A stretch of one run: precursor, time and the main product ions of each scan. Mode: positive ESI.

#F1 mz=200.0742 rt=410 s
91.0198,107 | 123.9573,426 | 131.8548,218 |
145.9007,306 | 155.9653,90 | 156.8166,999 |
160.0451,169 | 172.0877,75 | 173.9060,370 |
184.0276,229

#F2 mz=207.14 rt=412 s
100.9660,39 | 128.9650,999 | 131.8932,262 |
136.8920,298 | 151.0533,37 | 160.9705,39 |
170.9781,149 | 174.8351,145 | 178.9612,255 |
189.0134,147

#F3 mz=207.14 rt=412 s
97.0618,69 | 101.0867,292 | 104.0007,394 |
105.0071,378 | 129.1182,999 | 132.0321,693 |
137.0634,830 | 171.1402,306 | 175.0606,140 |
179.0858,176

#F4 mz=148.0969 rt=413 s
78.9343,778 | 105.0059,195 | 105.9260,333 |
106.9728,312 | 107.9314,304 | 117.8801,155 |
122.0993,407 | 122.9970,255 | 131.9452,999 |
133.0842,498

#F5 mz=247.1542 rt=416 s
174.9653,72 | 189.0480,166 | 202.9897,272 |
204.8708,91 | 207.0414,293 | 212.7894,82 |
217.1481,85 | 221.1580,299 | 230.9444,999 |
234.0565,171

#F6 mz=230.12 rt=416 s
90.0431,85 | 158.9738,58 | 173.8550,227 |
184.0458,136 | 186.0082,70 | 187.9842,857 |
202.0061,586 | 212.0140,999 | 213.0231,247 |
214.9507,62

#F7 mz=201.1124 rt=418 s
127.0402,87 | 129.0278,38 | 132.9102,111 |
145.0414,73 | 146.9284,89 | 156.8824,999 |
158.9482,133 | 161.0683,108 | 175.0597,245 |
185.0024,285

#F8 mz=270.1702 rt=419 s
87.9690,129 | 142.0129,156 | 158.0876,405 |
160.0166,142 | 166.9848,999 | 182.8740,324 |
226.0409,242 | 244.0206,133 | 253.9867,979 |
255.0628,191

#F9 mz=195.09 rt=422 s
136.9039,35 | 137.9114,364 | 148.9130,254 |
151.0141,53 | 153.0600,41 | 163.0263,53 |
166.9038,154 | 176.9083,999

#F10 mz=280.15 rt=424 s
212.0367,42 | 219.9579,86 | 233.9454,179 |
235.9641,92 | 244.0289,41 | 247.9556,115 |
251.9088,103 | 261.8928,999 | 262.9575,133 |
264.9901,46

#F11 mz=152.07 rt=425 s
109.9085,145 | 123.8934,108 | 134.0027,999 |
135.0896,215

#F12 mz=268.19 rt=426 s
207.9866,79 | 211.9397,107 | 221.9976,148 |
226.1095,80 | 232.0381,107 | 232.9594,271 |
235.9488,103 | 236.9471,115 | 250.0776,999 |
250.9624,824

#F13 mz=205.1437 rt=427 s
128.9669,693 | 131.9625,272 | 132.9394,284 |
133.9107,266 | 136.9711,363 | 161.1095,195 |
164.9261,310 | 174.9234,237 | 178.9594,405 |
188.9773,999

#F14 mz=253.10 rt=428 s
178.9836,90 | 189.0647,75 | 193.0160,61 |
196.9803,108 | 206.9653,141 | 209.9103,651 |
216.9925,118 | 224.9874,69 | 235.0057,999 |
235.9271,266

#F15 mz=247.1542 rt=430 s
164.9686,153 | 170.9186,73 | 184.8929,97 |
189.0755,198 | 203.0320,229 | 207.0536,261 |
216.9631,87 | 221.0438,272 | 230.9668,999 |
234.1646,158

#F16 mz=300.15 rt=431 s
96.0031,83 | 241.0919,112 | 254.1658,215 |
258.1310,194 | 263.9309,140 | 267.9682,91 |
272.0792,146 | 282.0898,999 | 283.1222,116 |
285.1812,119

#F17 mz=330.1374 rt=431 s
231.1357,71 | 260.7188,88 | 267.1167,86 |
271.1915,155 | 273.0498,723 | 284.9870,226 |
287.2552,96 | 302.9984,122 | 313.0605,999 |
314.0366,124

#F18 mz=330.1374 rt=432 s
50.0322,532 | 61.8890,557 | 71.9387,553 |
94.1029,616 | 134.0445,541 | 165.1183,590 |
238.8279,625 | 265.7310,538 | 313.1423,999 |
313.1820,967

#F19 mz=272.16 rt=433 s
88.0082,122 | 167.0288,999 | 173.0154,140 |
182.9095,405 | 209.1746,134 | 214.9907,110 |
226.1427,228 | 229.9503,170 | 244.1287,338 |
254.0116,821

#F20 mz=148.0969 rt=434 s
73.9562,50 | 78.9415,119 | 93.9199,42 |
106.9515,217 | 131.8992,999 | 133.0511,284

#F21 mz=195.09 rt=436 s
89.0174,82 | 134.9939,235 | 137.8961,825 |
139.0242,81 | 148.9566,314 | 152.9128,112 |
163.0263,109 | 167.0965,228 | 176.8891,999 |
180.0777,67

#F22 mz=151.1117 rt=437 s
68.9472,110 | 70.9221,36 | 92.9451,100 |
94.9866,156 | 96.9730,188 | 106.9795,71 |
109.0096,289 | 110.9423,189 | 124.9054,317 |
134.8690,999

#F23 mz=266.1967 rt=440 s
208.0150,98 | 212.0755,69 | 222.0745,288 |
226.0345,158 | 232.0500,106 | 233.0047,145 |
235.9620,105 | 249.9987,999 | 250.9079,886 |
253.0683,75

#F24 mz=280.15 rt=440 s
211.9623,110 | 220.1304,158 | 234.0773,314 |
235.9669,85 | 237.0275,76 | 243.9785,140 |
247.9625,259 | 252.1248,144 | 261.9727,999 |
262.9348,253

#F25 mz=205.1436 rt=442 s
129.0183,270 | 132.9533,191 | 136.9239,176 |
148.9856,172 | 150.9193,423 | 160.9669,192 |
164.9399,313 | 175.0066,190 | 178.9922,386 |
188.9420,999

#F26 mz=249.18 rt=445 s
161.1111,151 | 171.1281,175 | 174.9522,191 |
189.0475,120 | 193.0605,157 | 203.0813,227 |
207.0421,223 | 221.0303,194 | 231.0309,999 |
234.1221,229

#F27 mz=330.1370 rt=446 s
242.9580,86 | 257.0505,74 | 266.9122,70 |
271.0324,68 | 273.1900,125 | 284.9711,242 |
289.0862,66 | 294.8618,102 | 303.0039,121 |
312.9714,999

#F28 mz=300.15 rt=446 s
144.9154,194 | 153.9552,187 | 154.9565,264 |
169.9091,483 | 234.1920,203 | 258.1221,141 |
268.1209,127 | 272.0095,233 | 282.0054,999 |
283.1276,261

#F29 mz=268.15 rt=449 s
203.9427,101 | 208.0815,92 | 222.0005,196 |
226.0946,71 | 232.0332,122 | 233.0538,149 |
235.9921,106 | 240.0068,79 | 250.0287,865 |
250.9547,999

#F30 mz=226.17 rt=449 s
142.0229,130 | 166.0592,92 | 169.9970,400 |
179.9457,335 | 182.0101,138 | 184.0566,410 |
191.0379,68 | 197.9587,97 | 207.9496,999 |
208.9575,158

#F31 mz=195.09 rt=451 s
109.9722,49 | 124.9857,53 | 132.9924,125 |
137.9989,861 | 148.9736,177 | 152.9991,138 |
162.9258,120 | 166.9196,307 | 176.9760,999 |
177.9976,61

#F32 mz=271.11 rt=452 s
182.0717,46 | 208.9339,804 | 224.9804,612 |
225.9608,72 | 228.9809,42 | 234.9964,52 |
235.9842,50 | 243.1135,47 | 252.9555,999 |
254.0403,83

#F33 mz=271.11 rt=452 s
132.1324,78 | 180.0804,173 | 197.0949,83 |
208.0757,169 | 209.0833,999 | 224.0707,100 |
225.1026,458 | 225.1286,121 | 253.0763,145 |
253.1229,103

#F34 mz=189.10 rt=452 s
95.0235,47 | 118.9211,40 | 131.0770,40 |
143.0079,150 | 144.8959,106 | 146.0477,59 |
146.9129,359 | 160.9130,999 | 171.0023,468 |
171.9496,53

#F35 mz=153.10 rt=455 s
69.0310,129 | 80.9076,72 | 84.0480,126 |
92.8824,71 | 95.0225,338 | 97.0340,243 |
106.9274,155 | 110.9198,195 | 124.9886,188 |
134.9555,999

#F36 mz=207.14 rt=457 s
89.0089,206 | 128.9872,245 | 132.9720,248 |
149.0397,209 | 150.9847,350 | 161.0052,415 |
165.1344,249 | 176.9574,546 | 178.9996,299 |
188.8923,999

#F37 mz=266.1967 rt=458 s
192.9582,531 | 203.9832,113 | 208.0024,73 |
222.1161,145 | 231.9715,86 | 233.0085,219 |
235.9894,71 | 240.1304,108 | 250.0600,999 |
250.9019,916

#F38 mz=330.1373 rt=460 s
211.1369,126 | 267.0970,148 | 271.0004,160 |
273.1487,229 | 285.1357,353 | 286.9787,112 |
295.0014,219 | 298.9028,165 | 303.1237,119 |
313.0676,999

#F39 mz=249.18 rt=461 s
174.8948,69 | 181.8917,128 | 189.0295,77 |
202.9794,187 | 205.0107,59 | 207.0424,106 |
220.9130,150 | 231.0002,779 | 232.0140,999 |
233.9415,71

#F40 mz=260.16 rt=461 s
200.0245,109 | 201.9657,98 | 204.1108,99 |
214.0603,121 | 217.9863,583 | 224.9679,162 |
227.9865,82 | 232.0659,97 | 242.0433,999 |
242.8697,441

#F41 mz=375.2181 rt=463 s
146.9461,150 | 277.0232,91 | 281.0646,115 |
294.9868,390 | 311.1438,94 | 321.1402,78 |
329.0038,158 | 338.9698,246 | 357.0156,999 |
358.0516,130

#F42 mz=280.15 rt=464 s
142.9608,107 | 174.8013,72 | 182.0452,59 |
216.0554,103 | 219.8919,75 | 234.1178,70 |
244.9997,164 | 248.1363,190 | 262.0626,786 |
262.8639,999

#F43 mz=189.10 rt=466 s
115.0190,96 | 131.0396,135 | 132.9194,166 |
142.9141,234 | 145.0300,288 | 147.0550,368 |
157.0352,111 | 160.1748,88 | 160.9337,999 |
170.8962,861

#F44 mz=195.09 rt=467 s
124.9790,84 | 134.8583,145 | 137.8442,999 |
139.0132,91 | 148.9845,119 | 152.9714,351 |
162.9914,87 | 167.0339,437 | 167.9250,139 |
176.9221,486

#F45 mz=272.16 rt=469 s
146.9912,119 | 177.9759,83 | 198.9682,156 |
202.0039,243 | 211.9014,121 | 226.0566,192 |
229.9951,968 | 244.0070,315 | 253.9990,999 |
255.1651,170

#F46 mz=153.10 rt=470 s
80.9946,146 | 83.0272,157 | 84.0354,181 |
107.0014,243 | 109.0092,393 | 110.9425,302 |
120.8641,375 | 125.0309,184 | 134.9489,999 |
135.9856,123

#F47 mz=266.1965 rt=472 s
101.9198,282 | 192.9044,61 | 194.0141,65 |
221.9606,155 | 223.9797,50 | 232.0681,59 |
232.9523,172 | 236.9592,67 | 250.0150,635 |
250.9304,999

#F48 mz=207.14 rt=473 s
132.8737,240 | 146.9263,241 | 148.9991,179 |
150.9987,429 | 161.0030,248 | 164.8372,343 |
174.8996,234 | 178.9691,431 | 189.0201,999 |
191.9489,304

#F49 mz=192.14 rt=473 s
99.9303,82 | 118.9140,774 | 135.9359,250 |
146.0206,51 | 155.9449,130 | 159.9882,73 |
164.0197,72 | 164.9900,45 | 173.9937,999 |
175.0184,234

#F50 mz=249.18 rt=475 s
147.1177,108 | 192.9433,236 | 202.8766,307 |
205.0601,163 | 207.0888,187 | 213.0026,199 |
221.0021,189 | 230.9827,999 | 231.9811,208 |
233.9043,108

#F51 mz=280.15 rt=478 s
191.9435,80 | 215.9796,999 | 219.8887,75 |
234.0341,186 | 236.0263,70 | 244.0978,67 |
247.9133,231 | 252.1162,117 | 262.0269,906 |
262.9973,288

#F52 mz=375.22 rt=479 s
174.0858,249 | 199.9346,357 | 321.1361,56 |
329.0025,96 | 331.0806,63 | 333.1012,251 |
339.0429,195 | 343.0762,74 | 357.0698,999 |
357.9392,81

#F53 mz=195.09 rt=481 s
124.9388,70 | 132.9996,107 | 134.9157,138 |
137.0555,125 | 137.9426,999 | 148.8931,149 |
153.0719,239 | 159.1478,70 | 167.0357,170 |
176.9884,659

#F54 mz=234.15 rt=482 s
92.9682,253 | 146.0251,115 | 148.0611,133 |
160.0580,105 | 187.9697,231 | 192.0806,352 |
202.0247,246 | 205.9778,290 | 215.9771,999 |
216.9505,837

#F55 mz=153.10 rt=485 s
83.9250,303 | 95.0446,95 | 97.0320,142 |
106.9980,256 | 108.9984,106 | 110.9658,277 |
121.0009,228 | 124.9680,137 | 134.9427,999 |
136.0155,180

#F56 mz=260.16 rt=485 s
154.0023,233 | 160.9194,723 | 189.9446,65 |
200.9964,999 | 213.9795,299 | 218.0356,66 |
225.0210,105 | 232.0156,95 | 242.0159,596 |
242.9254,502

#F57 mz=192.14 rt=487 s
100.0477,106 | 118.8421,999 | 135.9228,242 |
150.0303,58 | 155.9771,107 | 159.9857,56 |
164.0388,45 | 173.9809,874 | 175.0100,109

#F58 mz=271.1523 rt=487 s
104.9714,105 | 146.9044,330 | 198.9643,121 |
200.9828,162 | 201.9970,232 | 225.9424,309 |
229.9622,999 | 244.0472,118 | 253.9872,977 |
254.9477,402

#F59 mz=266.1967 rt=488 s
189.9619,71 | 214.1025,79 | 222.0443,133 |
226.1008,107 | 231.8935,90 | 233.0217,88 |
236.0586,75 | 240.0934,151 | 249.9866,999 |
250.9303,887

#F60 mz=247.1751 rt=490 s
175.0581,31 | 189.1375,36 | 192.0267,106 |
192.9648,999 | 203.0597,81 | 207.0310,85 |
221.0500,42 | 230.9986,279

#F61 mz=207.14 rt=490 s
128.9411,287 | 132.9863,244 | 147.0533,233 |
151.0007,360 | 158.9035,708 | 160.9824,220 |
164.9771,299 | 177.0086,283 | 179.0093,472 |
188.9597,999

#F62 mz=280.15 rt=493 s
120.9915,315 | 142.8298,194 | 147.0383,119 |
220.1148,123 | 234.1357,145 | 245.1763,177 |
247.9784,196 | 251.9859,144 | 262.0305,999 |
262.9547,224

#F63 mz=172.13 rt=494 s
71.9078,95 | 88.8869,263 | 89.8889,125 |
115.9792,65 | 125.9094,206 | 127.8847,194 |
136.0743,85 | 144.0496,102 | 153.9601,999 |
154.9488,757

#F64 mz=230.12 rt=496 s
89.9233,37 | 174.0225,114 | 188.0228,45 |
202.0567,91 | 212.0761,214 | 212.9787,999

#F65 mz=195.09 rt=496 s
133.0073,78 | 135.1312,135 | 137.9161,971 |
148.9260,245 | 153.0110,466 | 159.0672,82 |
162.9796,161 | 165.0465,77 | 167.0204,197 |
176.9804,999

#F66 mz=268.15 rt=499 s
195.8821,60 | 207.9881,59 | 222.0629,125 |
225.9656,180 | 233.0406,70 | 236.2460,53 |
238.0571,58 | 240.1244,93 | 250.0997,999 |
250.9336,355

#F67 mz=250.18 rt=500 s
147.0062,119 | 175.9121,77 | 190.0919,66 |
193.9690,275 | 203.0353,999 | 204.0089,342 |
207.9812,125 | 222.1758,195 | 232.0473,889 |
232.9347,151

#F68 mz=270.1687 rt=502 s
132.9154,176 | 166.0561,109 | 186.0972,247 |
199.0226,112 | 200.9908,999 | 227.0517,536 |
230.0558,120 | 244.1577,92 | 253.9982,296 |
255.0099,88

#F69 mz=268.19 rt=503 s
106.9946,86 | 195.9821,77 | 208.0064,108 |
210.0659,67 | 221.8934,209 | 224.0198,60 |
226.0623,291 | 249.9629,999 | 250.9901,504 |
253.0633,62

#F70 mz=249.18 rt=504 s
174.9124,99 | 179.0360,50 | 189.0338,54 |
190.9661,67 | 193.0024,219 | 203.0549,230 |
207.0275,85 | 212.9630,67 | 221.0125,135 |
231.0243,999

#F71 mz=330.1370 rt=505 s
217.0755,70 | 256.9992,87 | 267.2023,70 |
285.1057,324 | 286.0585,464 | 295.9218,95 |
298.8969,103 | 303.2240,126 | 313.0530,999 |
314.0273,187

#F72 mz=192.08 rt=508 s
91.0537,262 | 109.0643,35 | 119.0487,999 |
119.0591,196 | 120.0518,33

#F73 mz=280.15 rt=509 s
117.0190,248 | 134.9571,149 | 135.9704,141 |
219.9684,184 | 222.1535,457 | 223.8141,184 |
233.9898,355 | 235.9730,147 | 251.9100,296 |
261.9649,999

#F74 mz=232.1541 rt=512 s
174.0667,102 | 175.0100,52 | 176.1024,65 |
188.1181,180 | 192.0422,81 | 198.8678,84 |
202.0580,41 | 206.0382,128 | 215.9911,480 |
216.9120,999

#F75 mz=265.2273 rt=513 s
106.9268,291 | 141.9120,181 | 209.9736,138 |
224.1329,156 | 225.9062,238 | 232.8959,157 |
236.0983,167 | 236.9498,205 | 249.9765,999 |
251.1953,164

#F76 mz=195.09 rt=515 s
119.8896,313 | 120.9225,999 | 121.8784,887 |
134.9333,244 | 137.8671,548 | 148.9900,125 |
159.0694,108 | 162.8977,154 | 166.8841,110 |
176.9302,793

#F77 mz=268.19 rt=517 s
210.0803,189 | 222.0335,219 | 224.0938,130 |
225.0561,220 | 226.0176,277 | 236.1011,144 |
238.2187,120 | 240.2458,116 | 249.9296,999 |
251.0412,434

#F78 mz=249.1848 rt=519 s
132.9428,138 | 146.9352,118 | 150.9547,144 |
164.9337,212 | 189.0072,245 | 190.9517,189 |
202.9921,197 | 205.0326,344 | 207.0123,231 |
231.0437,999

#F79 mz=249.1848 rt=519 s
85.0644,177 | 99.0800,185 | 107.0852,233 |
121.1008,460 | 123.0801,186 | 123.1166,163 |
133.1011,137 | 147.1164,232 | 151.1115,274 |
165.1272,999

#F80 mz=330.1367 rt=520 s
267.0925,100 | 270.9522,110 | 273.0555,106 |
285.0449,444 | 286.1106,95 | 287.0965,87 |
289.1125,70 | 299.1657,234 | 313.0135,999 |
314.0638,198

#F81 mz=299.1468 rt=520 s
214.9802,149 | 240.0854,109 | 242.0099,159 |
254.0984,331 | 264.0985,195 | 265.1183,148 |
267.9062,123 | 281.9534,999 | 282.9355,422 |
285.0934,97

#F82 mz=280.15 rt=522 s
116.9676,154 | 117.9441,108 | 220.0477,260 |
221.9131,101 | 234.1729,213 | 238.1409,87 |
247.8816,475 | 252.0483,131 | 262.0721,999 |
262.8934,232

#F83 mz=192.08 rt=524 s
91.0537,240 | 109.0643,31 | 119.0487,999 |
119.0592,178 | 120.0518,55

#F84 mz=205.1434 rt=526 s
133.0457,501 | 145.0353,234 | 151.0105,546 |
160.8957,372 | 164.9629,381 | 175.0129,251 |
178.9868,405 | 189.0920,999 | 190.0125,187 |
192.0218,280

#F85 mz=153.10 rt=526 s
68.9739,272 | 80.9613,324 | 83.9734,722 |
92.9015,261 | 94.9453,212 | 97.0505,446 |
109.0223,799 | 110.8469,864 | 124.9844,892 |
134.9365,999

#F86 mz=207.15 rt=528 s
72.0378,272 | 132.8490,508 | 145.0016,355 |
147.0790,301 | 150.9807,555 | 160.9409,492 |
165.0468,673 | 179.0260,483 | 189.0168,999 |
189.9235,367

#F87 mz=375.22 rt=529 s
241.0574,41 | 311.1612,51 | 313.1004,37 |
315.0235,114 | 329.1364,160 | 331.0571,60 |
338.8638,113 | 343.0776,73 | 357.0586,999 |
357.9288,133

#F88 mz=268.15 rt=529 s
193.1618,62 | 209.0980,137 | 210.0349,66 |
222.0107,205 | 223.9215,117 | 226.0966,258 |
232.9876,349 | 236.1151,400 | 250.0702,695 |
250.9901,999

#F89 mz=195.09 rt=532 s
121.0763,113 | 121.9316,131 | 133.0088,80 |
135.0104,155 | 137.8857,999 | 138.9740,150 |
149.0472,185 | 153.1317,142 | 167.0118,322 |
177.0778,352

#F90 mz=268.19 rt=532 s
189.9341,68 | 209.1370,74 | 212.0898,58 |
222.9648,71 | 225.9253,259 | 232.9566,202 |
236.0800,324 | 239.9619,91 | 250.0409,939 |
250.9330,999

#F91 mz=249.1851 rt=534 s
132.8857,112 | 165.0446,121 | 173.0056,110 |
174.8951,127 | 188.9630,238 | 191.0822,137 |
203.0028,271 | 204.9414,225 | 207.0370,142 |
230.9678,999

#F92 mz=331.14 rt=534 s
253.1134,89 | 271.0421,156 | 285.1417,305 |
287.1977,84 | 295.0881,161 | 295.8835,213 |
299.0148,232 | 303.0913,89 | 313.0667,999 |
313.9135,267

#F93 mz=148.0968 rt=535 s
57.0000,30 | 73.0692,109 | 73.9497,50 |
103.0399,37 | 103.8732,54 | 117.0663,83 |
118.0740,173 | 120.9567,96 | 131.9571,385 |
132.9683,999

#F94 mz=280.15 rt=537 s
116.9934,235 | 118.0396,201 | 189.0549,121 |
190.0087,145 | 234.1506,313 | 237.9870,92 |
244.8816,96 | 247.9971,495 | 262.0073,999 |
263.0547,464

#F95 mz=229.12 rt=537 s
153.0724,179 | 169.0646,84 | 173.0608,120 |
183.0529,117 | 185.1284,89 | 187.0125,194 |
193.0449,97 | 201.0842,205 | 210.9020,999 |
211.9055,188

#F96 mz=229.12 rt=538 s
150.8886,114 | 152.9916,158 | 168.9841,121 |
173.0573,137 | 183.0696,163 | 196.7879,175 |
201.0997,132 | 210.9167,999 | 211.9970,133 |
213.9421,95

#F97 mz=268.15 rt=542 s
191.0030,86 | 205.0159,364 | 221.8409,82 |
226.0277,510 | 232.9650,227 | 235.9134,72 |
237.0092,63 | 250.0283,999 | 250.9402,683 |
253.0832,61

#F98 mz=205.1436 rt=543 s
71.9595,224 | 129.0111,180 | 132.8877,342 |
146.9744,197 | 151.0161,331 | 160.9721,266 |
164.8837,602 | 179.0791,315 | 189.0042,999 |
189.9942,147

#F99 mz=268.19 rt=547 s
204.9727,999 | 207.9514,194 | 222.2553,148 |
224.0262,149 | 225.9420,667 | 232.0791,120 |
233.0801,234 | 250.0266,965 | 250.8500,471 |
253.0989,214

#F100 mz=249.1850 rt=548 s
151.0592,89 | 175.1280,160 | 188.9636,165 |
191.0442,114 | 193.0965,154 | 203.0339,204 |
204.9919,173 | 206.9430,167 | 221.0342,180 |
231.0146,999

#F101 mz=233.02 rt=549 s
71.9972,434 | 110.8735,261 | 159.0273,94 |
172.9987,295 | 187.0851,374 | 190.8652,435 |
197.0215,90 | 205.0689,175 | 214.9743,999 |
215.9016,159

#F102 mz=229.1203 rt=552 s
150.9447,49 | 152.9947,99 | 172.8463,46 |
183.0977,72 | 186.9677,68 | 193.1407,49 |
197.0100,38 | 200.9845,115 | 210.9489,466 |
211.9303,999

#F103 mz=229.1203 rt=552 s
151.0090,97 | 152.9666,114 | 168.9502,67 |
182.9514,138 | 184.9984,88 | 187.0175,89 |
192.9759,95 | 200.9786,105 | 210.9697,601 |
211.9831,999

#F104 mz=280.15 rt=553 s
202.9264,46 | 219.9582,71 | 224.0072,49 |
233.9906,160 | 237.9725,999 | 244.9227,139 |
247.9857,155 | 262.0604,471 | 262.9640,275 |
264.9860,70

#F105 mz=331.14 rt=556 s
271.2011,112 | 275.0926,113 | 285.0428,411 |
287.0898,109 | 295.0608,173 | 295.8806,132 |
299.1095,331 | 303.0363,116 | 312.9986,999 |
314.0250,217

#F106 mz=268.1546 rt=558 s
150.8329,152 | 205.0612,999 | 224.1132,113 |
225.8603,160 | 233.0383,311 | 235.8614,159 |
240.1396,104 | 250.0133,635 | 251.0509,647 |
252.8869,125

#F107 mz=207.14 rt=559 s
71.8896,143 | 128.9985,135 | 132.9040,247 |
145.0052,167 | 146.9062,130 | 150.9325,278 |
160.9412,265 | 165.0328,283 | 178.9796,322 |
189.0693,999

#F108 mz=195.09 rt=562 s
89.0438,91 | 133.0059,164 | 134.9436,374 |
138.0169,927 | 138.8970,103 | 149.0475,446 |
152.9604,154 | 166.9751,426 | 176.9369,999 |
180.0024,83

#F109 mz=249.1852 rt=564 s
146.9557,131 | 150.9363,154 | 164.9296,141 |
188.9608,309 | 190.9420,154 | 203.0987,211 |
204.9884,303 | 207.0121,214 | 213.0133,127 |
231.0165,999

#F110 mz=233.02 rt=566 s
133.0943,42 | 170.9601,46 | 172.9584,109 |
177.0901,45 | 186.9806,156 | 190.9512,219 |
196.9970,43 | 205.0318,66 | 214.9902,999 |
216.0076,58

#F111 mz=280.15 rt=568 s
217.0274,178 | 220.0884,235 | 234.0605,245 |
238.0541,370 | 243.8658,151 | 244.9944,252 |
248.0156,189 | 252.0183,162 | 262.0442,999 |
263.0900,501

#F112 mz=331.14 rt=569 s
252.9463,91 | 266.8941,92 | 272.9867,232 |
285.0591,356 | 289.1255,73 | 295.0767,189 |
296.0152,82 | 299.0883,120 | 313.0019,999 |
313.8880,263

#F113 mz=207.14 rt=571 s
71.9648,105 | 128.9462,115 | 132.9773,185 |
145.0258,99 | 146.9157,117 | 151.0153,346 |
161.0374,195 | 164.9927,175 | 179.0795,251 |
188.9219,999

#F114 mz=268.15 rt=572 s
211.9218,55 | 222.0855,52 | 225.9987,67 |
232.9943,72 | 235.9841,73 | 238.8860,122 |
239.9486,67 | 249.9994,999 | 250.8210,215 |
253.1168,137

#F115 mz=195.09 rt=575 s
88.8807,172 | 134.9435,220 | 137.9041,687 |
138.8752,108 | 148.9803,178 | 152.9491,102 |
162.9434,129 | 164.9660,123 | 166.9415,127 |
176.8773,999

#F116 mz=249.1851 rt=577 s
119.0851,157 | 133.1009,278 | 147.1165,318 |
161.0959,999 | 173.1324,121 | 175.1115,210 |
189.1272,148 | 189.1635,314 | 191.1430,236 |
231.1741,588

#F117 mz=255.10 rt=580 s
142.9540,66 | 194.9691,251 | 199.0550,93 |
208.9430,698 | 211.0943,61 | 212.9778,92 |
218.9959,84 | 223.1103,86 | 226.9389,97 |
236.9236,999

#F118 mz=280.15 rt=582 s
200.9304,598 | 201.8703,999 | 220.0105,69 |
234.0650,42 | 244.9969,54 | 247.9857,96 |
252.0721,34 | 261.9981,140 | 263.0227,96

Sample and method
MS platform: LTQ Orbitrap XL
Preparation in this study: LC-HRMS/MS on LTQ Orbitrap XL, positive electrospray ionization mode.
Study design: Non-target screening of polar organic contaminants in Swiss wastewater effluent using high resolution MS/MS.
Material: wastewater effluent
Method: positive mode, LTQ Orbitrap XL
Study: Characterising Swiss Wastewater with HR-MS/MS 2014
Accession: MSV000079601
